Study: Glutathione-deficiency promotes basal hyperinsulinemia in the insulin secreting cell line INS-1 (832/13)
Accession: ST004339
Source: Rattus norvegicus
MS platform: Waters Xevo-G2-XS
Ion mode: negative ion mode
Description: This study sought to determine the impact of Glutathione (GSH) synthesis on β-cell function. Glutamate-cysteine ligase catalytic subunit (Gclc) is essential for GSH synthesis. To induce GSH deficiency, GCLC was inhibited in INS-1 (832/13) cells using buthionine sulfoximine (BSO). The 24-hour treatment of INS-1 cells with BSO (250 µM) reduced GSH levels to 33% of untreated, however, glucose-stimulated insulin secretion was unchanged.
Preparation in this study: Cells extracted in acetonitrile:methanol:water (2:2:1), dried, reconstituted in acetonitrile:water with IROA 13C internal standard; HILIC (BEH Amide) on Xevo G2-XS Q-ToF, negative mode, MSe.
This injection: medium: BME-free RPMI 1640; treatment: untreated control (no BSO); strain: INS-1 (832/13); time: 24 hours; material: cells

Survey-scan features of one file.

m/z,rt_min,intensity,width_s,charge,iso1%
792.541,2.61,8.3e3,15,1,55
514.305,2.62,2.0e4,6,1,26
794.548,2.62,1.3e4,8,-,-
400.099,2.62,8.6e3,3,1,25
119.044,2.62,8.5e3,7,-,-
134.893,2.62,8.0e3,29,-,-
816.535,2.62,5.9e3,10,1,49
900.562,2.62,1.4e4,16,-,-
925.566,2.62,1.2e4,17,-,-
820.561,2.62,7.2e3,10,-,-
148.076,2.63,3.2e4,8,1,11
140.047,2.63,1.4e4,5,-,-
450.298,2.63,1.0e4,12,-,-
92.926,2.63,9.1e3,51,-,-
133.051,2.63,6.6e3,8,-,-
922.549,2.63,5.8e3,18,-,-
94.924,2.63,7.7e3,49,-,-
166.017,2.64,4.0e4,14,-,-
898.549,2.64,7.9e3,20,1,49
901.567,2.64,7.0e3,13,-,-
248.973,2.64,1.6e4,6,-,-
497.167,2.65,2.6e4,4,1,29
137.986,2.65,3.0e4,14,-,-
630.332,2.65,6.8e3,8,-,-
314.095,2.66,9.3e4,6,-,-
313.093,2.66,5.5e4,6,-,-
310.091,2.66,4.3e4,6,-,-
464.313,2.66,7.2e4,12,1,22
302.065,2.66,4.9e4,6,1,13
309.089,2.66,9.8e3,6,-,-
250.070,2.66,8.3e3,6,-,-
178.841,2.66,7.0e3,37,-,-
509.342,2.67,3.3e4,5,-,-
416.071,2.67,1.2e4,4,-,-
409.305,2.67,9.4e3,2,-,-
415.071,2.67,8.8e3,4,-,-
260.069,2.67,7.2e3,5,-,-
266.996,2.67,6.9e3,3,-,-
206.081,2.67,1.3e4,8,-,-
276.978,2.67,8.8e3,3,-,-
555.272,2.68,5.1e4,2,-,-
608.338,2.68,5.9e3,6,-,-
227.090,2.69,8.6e3,5,-,-
313.238,2.69,9.6e3,4,1,22
498.289,2.70,5.4e4,3,1,24
606.327,2.70,1.7e4,8,1,31
586.352,2.70,7.6e3,10,1,38
211.108,2.70,5.8e3,5,-,-
602.301,2.71,4.5e4,6,1,27
276.065,2.72,7.3e4,9,1,10
462.297,2.72,5.8e4,7,1,21
258.918,2.72,3.5e4,2,1,15
604.310,2.72,3.2e4,6,1,31
584.346,2.72,1.8e4,8,1,35
534.355,2.72,1.5e4,8,1,36
552.308,2.72,4.4e4,8,1,26
383.290,2.73,8.6e3,2,1,23
893.555,2.73,9.1e3,9,-,-
582.320,2.74,1.7e4,9,-,-
267.067,2.74,7.3e3,5,-,-
266.107,2.74,6.8e3,5,-,-
236.076,2.74,5.8e3,8,-,-
431.148,2.74,5.7e3,31,-,-
508.570,2.75,1.1e4,4,-,-
260.069,2.75,7.2e3,4,-,-
895.565,2.75,8.0e3,10,-,-
558.567,2.76,1.8e4,4,-,-
332.058,2.76,1.2e4,22,1,19
342.077,2.76,6.4e3,29,1,30
509.341,2.76,8.4e4,4,1,13
398.103,2.76,2.4e4,30,1,27
658.418,2.76,1.0e4,2,-,-
473.145,2.76,9.2e3,7,1,34
281.247,2.77,1.5e4,7,1,20
283.263,2.77,1.3e4,8,-,-
483.270,2.77,5.3e4,2,1,21
556.553,2.77,2.5e4,4,-,-
506.550,2.77,2.1e4,4,-,-
663.567,2.78,7.3e3,7,-,-
870.556,2.78,1.0e4,11,-,-
544.315,2.79,2.4e4,6,1,29
494.324,2.79,2.3e4,6,1,25
867.540,2.79,1.3e4,9,1,51
909.550,2.80,4.4e4,9,-,-
907.535,2.80,2.8e4,9,1,53
869.552,2.80,2.1e4,10,-,-
737.532,2.80,2.0e4,2,1,42
685.528,2.80,1.9e4,2,1,39
687.543,2.80,1.8e4,3,1,38
735.521,2.80,1.7e4,2,1,46
307.109,2.80,9.2e3,4,1,27
911.566,2.80,2.1e4,9,-,-
251.078,2.80,1.2e4,7,-,-
542.301,2.80,1.1e4,6,1,30
469.139,2.81,1.4e4,58,-,-
492.308,2.81,1.2e4,7,1,30
235.077,2.82,3.6e4,5,-,-
883.838,2.82,2.2e4,6,-,-
810.528,2.82,1.5e4,13,1,48
834.529,2.82,7.1e4,15,1,46
480.708,2.82,1.3e4,5,-,-
885.851,2.82,1.3e4,5,-,-
871.548,2.82,1.3e4,10,1,48
808.512,2.82,9.9e3,19,1,44
912.571,2.82,9.5e3,12,1,50
806.496,2.82,6.8e3,18,-,-
530.721,2.83,9.0e3,3,-,-
843.538,2.83,8.8e3,10,-,-
480.531,2.83,4.4e4,6,1,7
530.533,2.83,4.1e4,4,-,-
836.543,2.83,3.0e4,15,1,37
255.232,2.83,1.6e4,5,1,19
832.512,2.83,1.1e4,16,-,-
588.260,2.83,6.8e3,6,-,-
376.079,2.84,2.6e4,6,1,19
857.815,2.84,6.4e3,5,-,-
582.235,2.84,9.0e3,5,1,33
260.069,2.84,5.8e3,24,-,-
584.242,2.84,5.7e3,5,-,-
526.291,2.85,6.1e4,6,1,23
855.504,2.86,2.5e4,9,1,51
859.531,2.86,6.1e4,10,1,34
500.503,2.86,6.7e3,3,-,-
119.035,2.87,7.2e4,10,1,5
162.271,2.87,2.1e4,3,-,-
516.288,2.87,1.3e4,6,-,-
157.035,2.87,7.2e3,5,-,-
466.293,2.88,1.4e4,7,1,24
699.497,2.88,6.6e3,21,-,-
538.264,2.88,2.2e4,6,1,27
862.557,2.88,9.7e3,15,-,-
478.515,2.88,6.4e3,5,-,-
252.940,2.89,9.1e3,32,-,-
329.189,2.89,6.2e3,3,-,-
861.547,2.90,1.6e4,12,-,-
536.250,2.90,1.3e4,5,1,25
234.929,2.90,6.4e3,30,-,-
248.970,2.90,1.0e4,4,-,-
241.964,2.90,7.2e3,29,-,-
498.261,2.90,7.0e3,6,1,33
152.001,2.91,6.3e4,26,-,-
502.273,2.91,5.1e4,4,1,21
831.502,2.91,9.7e3,10,-,-
266.996,2.91,8.5e3,24,-,-
346.935,2.91,7.4e3,24,1,24
330.918,2.92,1.3e4,26,-,-
398.265,2.92,1.1e4,8,1,24
200.951,2.92,9.5e3,42,-,-
300.066,2.92,6.6e3,28,-,-
258.922,2.93,9.0e4,3,-,-
476.277,2.93,3.0e4,6,1,25
265.046,2.93,7.1e3,3,-,-
130.086,2.93,7.0e3,3,-,-
833.518,2.94,3.2e4,11,-,-
242.959,2.94,1.6e4,8,-,-
224.951,2.94,5.9e3,31,-,-
464.312,2.94,1.8e4,2,1,27
602.300,2.94,1.4e4,2,1,29
552.309,2.94,1.1e4,2,1,34
278.934,2.94,6.2e3,21,-,-
224.948,2.94,5.7e3,5,-,-
302.927,2.95,3.1e4,10,-,-
406.902,2.95,8.4e3,30,-,-
604.311,2.95,8.2e3,2,1,38
510.234,2.95,8.8e3,5,1,28
356.915,2.95,7.1e3,28,1,40
405.904,2.95,6.0e3,28,-,-
578.299,2.96,6.1e4,2,1,26
528.305,2.96,5.5e4,2,1,26
199.953,2.96,1.4e4,43,-,-
462.297,2.96,1.4e4,2,1,28
805.487,2.96,6.7e3,10,-,-
332.915,2.96,6.1e3,31,-,-
298.069,2.97,8.4e3,7,-,-
307.109,2.97,9.6e3,3,1,25
807.502,2.97,9.4e3,15,-,-
450.260,2.98,2.2e4,6,1,22
436.282,2.99,2.8e4,2,1,20
232.076,2.99,2.2e4,12,1,11
148.075,2.99,1.3e4,3,-,-
197.956,2.99,3.1e4,43,-,-
231.076,3.00,1.7e4,9,-,-
910.579,3.00,1.1e4,3,1,58
544.314,3.00,8.6e3,2,1,29
908.565,3.00,7.8e3,3,1,67
494.323,3.00,7.3e3,2,1,26
504.307,3.01,4.0e4,2,1,24
555.303,3.01,1.1e4,2,-,-
884.554,3.01,1.4e4,2,-,-
310.092,3.02,1.5e4,12,-,-
950.576,3.02,9.3e3,3,1,57
952.591,3.02,8.6e3,4,1,54
528.287,3.04,4.3e4,3,1,24
928.592,3.04,1.4e4,3,1,47
926.577,3.04,1.4e4,3,1,49
235.077,3.04,2.4e4,3,-,-
924.563,3.04,1.2e4,3,1,53
524.277,3.06,2.5e4,2,1,28
301.931,3.06,1.4e4,33,-,-
526.289,3.06,8.1e3,1,1,30
900.561,3.06,7.9e3,3,-,-
259.921,3.07,1.6e4,22,-,-
296.099,3.07,1.2e4,5,-,-
260.919,3.07,1.1e4,32,-,-
292.206,3.07,5.9e3,4,-,-
500.278,3.07,6.1e4,2,1,23
276.930,3.07,1.8e4,35,-,-
140.984,3.08,5.5e4,8,-,-
140.256,3.08,2.7e4,6,-,-
302.956,3.09,5.2e4,6,-,-
502.272,3.09,1.5e4,2,1,25
304.953,3.09,9.3e3,7,-,-
95.932,3.09,2.5e4,8,-,-
478.292,3.10,3.9e4,3,-,-
148.076,3.10,3.3e4,3,1,10
133.052,3.10,7.5e3,3,-,-
836.544,3.10,2.9e4,6,1,39
380.905,3.11,2.0e4,32,-,-
810.530,3.11,1.5e4,6,1,45
344.974,3.11,7.7e3,33,-,-
379.907,3.11,9.4e3,32,-,-
282.956,3.11,8.4e3,27,-,-
257.924,3.12,2.3e4,32,-,-
232.925,3.12,1.1e4,12,1,21
476.277,3.12,9.4e3,2,1,30
248.973,3.12,6.9e3,4,-,-
303.927,3.12,6.3e3,32,-,-
258.052,3.13,8.8e3,3,-,-
869.554,3.13,1.2e4,3,1,50
265.046,3.13,1.0e4,10,-,-
404.940,3.13,9.7e3,31,-,-
224.067,3.13,9.0e3,3,-,-
867.539,3.14,7.7e3,2,1,52
452.276,3.14,3.7e4,2,1,24
907.533,3.14,1.3e4,3,1,61
909.546,3.15,2.9e4,3,1,42
285.123,3.15,6.2e3,5,-,-
302.927,3.15,3.1e4,15,-,-
911.562,3.15,1.5e4,3,1,45
885.852,3.15,1.2e4,2,-,-
883.838,3.15,6.3e3,2,-,-
843.539,3.15,5.9e3,3,-,-
943.499,3.15,5.8e3,2,1,52
881.520,3.16,4.9e4,2,1,44
235.074,3.16,4.7e4,8,1,10
177.077,3.16,1.2e4,3,1,12
871.537,3.16,9.4e3,2,1,44
450.261,3.16,7.2e3,3,1,32
328.080,3.16,5.8e3,3,-,-
192.066,3.17,5.9e4,3,-,-
193.065,3.17,1.0e4,4,-,-
221.068,3.17,8.1e3,4,-,-
855.502,3.17,1.3e4,2,1,53
262.084,3.18,3.6e4,7,-,-
514.282,3.18,1.0e4,8,1,30
327.264,3.18,9.9e3,5,1,28
206.081,3.18,6.2e3,3,-,-
300.067,3.19,3.8e4,7,-,-
348.058,3.19,1.3e4,4,1,17
347.071,3.19,6.3e3,5,-,-
861.547,3.19,1.9e4,3,1,52
345.085,3.20,5.6e4,5,-,-
366.065,3.20,1.0e4,8,-,-
248.970,3.20,6.0e3,5,-,-
189.033,3.20,7.1e3,3,-,-
831.500,3.20,6.6e3,3,1,65
833.517,3.21,3.1e4,3,-,-
259.918,3.21,1.3e4,2,-,-
398.263,3.21,1.3e4,2,1,24
299.071,3.21,1.1e4,7,-,-
402.043,3.22,8.3e3,8,1,32
258.052,3.22,7.1e3,3,-,-
259.921,3.23,1.4e4,10,-,-
807.502,3.24,1.3e4,3,-,-
254.209,3.24,1.8e4,1,-,-
261.054,3.24,1.5e4,3,-,-
243.169,3.24,6.1e3,3,-,-
255.212,3.25,2.9e4,3,-,-
250.086,3.25,2.0e4,3,1,14
227.066,3.25,8.4e3,3,-,-
276.181,3.25,1.2e4,3,-,-
277.186,3.26,1.7e4,3,-,-
276.184,3.26,1.0e4,3,-,-
156.041,3.27,8.1e3,7,-,-
265.049,3.27,2.1e4,3,-,-
473.142,3.28,1.5e4,3,1,29
188.082,3.29,1.3e4,3,-,-
224.067,3.29,1.2e4,3,-,-
266.034,3.30,1.2e4,7,-,-
248.021,3.30,6.2e3,8,-,-
367.103,3.30,5.9e3,4,-,-
336.897,3.31,8.9e3,31,-,-
245.092,3.31,7.7e3,3,-,-
668.435,3.31,6.3e3,3,1,38
387.165,3.32,7.1e3,3,-,-
388.104,3.32,1.2e4,3,1,24
308.140,3.33,2.6e4,3,1,17
261.054,3.33,1.1e4,3,-,-
674.387,3.35,7.7e3,3,1,41
258.918,3.36,7.9e4,2,-,-
232.922,3.36,2.0e4,9,1,18
277.104,3.36,1.3e4,7,-,-
276.103,3.36,8.1e3,8,-,-
128.890,3.36,8.6e4,18,1,9
132.884,3.36,3.4e4,20,1,8
237.090,3.36,1.4e4,7,1,13
131.888,3.36,8.0e3,21,-,-
260.915,3.36,7.9e3,3,-,-
360.933,3.36,6.0e3,21,1,32
514.283,3.37,4.4e4,2,1,25
158.081,3.37,2.4e4,5,1,8
553.122,3.37,8.1e3,3,1,29
485.090,3.37,1.5e4,2,1,19
275.090,3.38,8.2e3,5,-,-
244.109,3.38,1.8e4,3,-,-
448.520,3.39,4.9e4,2,1,11
448.689,3.39,1.1e4,2,1,28
210.122,3.39,8.3e3,3,-,-
314.102,3.39,8.5e3,9,1,29
217.061,3.39,7.0e3,3,-,-
371.103,3.40,3.1e4,58,1,20
442.139,3.40,9.2e3,29,1,28
181.050,3.40,5.9e3,3,-,-
262.081,3.40,1.1e4,3,1,21
540.176,3.40,7.5e3,27,-,-
745.363,3.40,6.7e3,2,1,51
239.188,3.41,8.4e4,2,-,-
229.156,3.41,9.0e3,2,-,-
238.186,3.41,1.9e4,2,-,-
180.065,3.41,1.4e4,3,-,-
262.084,3.41,1.3e4,3,-,-
258.099,3.41,6.9e3,2,-,-
235.143,3.42,2.3e4,3,1,16
218.091,3.42,1.6e4,2,-,-
293.150,3.42,9.0e3,3,1,18
254.072,3.42,6.0e3,3,-,-
154.946,3.42,1.6e4,18,-,-
189.052,3.42,1.4e4,5,-,-
286.051,3.42,1.2e4,2,-,-
358.198,3.42,6.2e3,3,-,-
308.201,3.43,2.2e4,3,-,-
307.196,3.43,1.7e4,3,-,-
306.193,3.43,5.7e3,3,-,-
543.293,3.43,5.7e3,2,-,-
699.215,3.43,6.9e3,3,1,39
260.069,3.44,2.1e4,3,-,-
350.184,3.44,1.0e4,2,-,-
597.303,3.44,7.4e3,2,-,-
270.218,3.44,6.6e3,2,-,-
359.168,3.44,6.5e3,2,-,-
176.037,3.45,2.2e4,2,1,11
488.089,3.45,2.1e4,2,1,21
178.017,3.45,9.8e3,2,-,-
257.145,3.45,7.3e3,3,-,-
313.235,3.45,6.5e3,3,-,-
106.978,3.45,6.9e4,2,-,-
201.070,3.45,6.5e4,2,1,8
287.143,3.45,5.7e4,2,-,-
124.989,3.45,4.5e4,2,-,-
152.819,3.45,3.4e4,1,-,-
79.956,3.45,3.2e4,2,-,-
224.064,3.45,2.9e4,3,-,-
300.039,3.45,2.1e4,2,-,-
275.100,3.45,2.0e4,1,-,-
227.066,3.45,1.9e4,4,-,-
284.042,3.45,1.9e4,2,-,-
331.150,3.45,1.5e4,2,-,-
297.074,3.45,1.4e4,2,-,-
158.027,3.45,1.4e4,2,-,-
124.005,3.45,1.3e4,2,-,-
286.047,3.45,1.2e4,2,-,-
252.088,3.45,1.0e4,2,-,-
341.008,3.45,9.6e3,2,-,-
456.209,3.45,7.8e3,2,-,-
94.979,3.45,5.7e3,2,-,-
225.172,3.46,4.9e4,2,-,-
210.016,3.46,3.9e4,2,-,-
181.027,3.46,3.0e4,2,-,-
326.992,3.46,2.7e4,2,-,-
224.168,3.46,2.3e4,2,-,-
144.064,3.46,1.9e4,2,-,-
309.100,3.46,1.7e4,3,-,-
258.052,3.46,1.6e4,3,-,-
243.134,3.46,1.5e4,2,-,-
221.128,3.46,1.5e4,2,-,-
165.075,3.46,1.4e4,7,-,-
211.945,3.46,1.0e4,2,-,-
139.005,3.46,9.4e3,2,-,-
137.985,3.46,9.3e3,2,-,-
345.253,3.46,8.4e3,3,-,-
245.923,3.46,7.6e3,2,-,-
337.058,3.46,7.5e3,2,-,-
137.082,3.46,7.4e3,2,-,-
254.078,3.46,7.2e3,2,-,-
247.921,3.46,7.1e3,2,-,-
180.073,3.46,6.9e3,2,-,-
311.103,3.46,6.7e3,4,-,-
344.248,3.46,6.5e3,3,-,-
278.162,3.46,6.0e3,1,-,-
407.278,3.46,4.8e4,3,1,24
